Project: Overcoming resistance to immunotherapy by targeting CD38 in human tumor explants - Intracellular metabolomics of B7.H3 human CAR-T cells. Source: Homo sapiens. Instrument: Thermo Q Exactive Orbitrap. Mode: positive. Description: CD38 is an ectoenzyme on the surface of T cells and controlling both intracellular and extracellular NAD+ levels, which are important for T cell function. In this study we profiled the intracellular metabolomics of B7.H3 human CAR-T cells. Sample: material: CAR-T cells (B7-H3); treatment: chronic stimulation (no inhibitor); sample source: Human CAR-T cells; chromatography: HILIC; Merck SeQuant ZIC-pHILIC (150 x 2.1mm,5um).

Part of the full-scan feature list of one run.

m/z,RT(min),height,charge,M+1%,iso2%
374.904,19.73,7.7e5,1,17,10
244.933,19.73,2.0e5,-,-,-
197.017,19.75,5.1e5,-,-,-
297.961,19.75,3.2e5,-,-,-
375.938,19.75,2.7e5,-,-,-
104.071,19.81,1.2e6,-,-,-
123.041,19.83,5.4e5,-,-,-
164.067,19.83,3.5e5,1,10,15
274.995,19.86,2.9e5,-,-,-
114.092,19.94,1.7e6,-,-,-
119.040,19.94,4.7e5,-,-,-
261.121,19.94,4.2e5,-,-,-
198.001,19.94,4.1e5,-,-,-
194.118,19.94,3.6e5,-,-,-
256.984,19.94,2.2e5,-,-,-
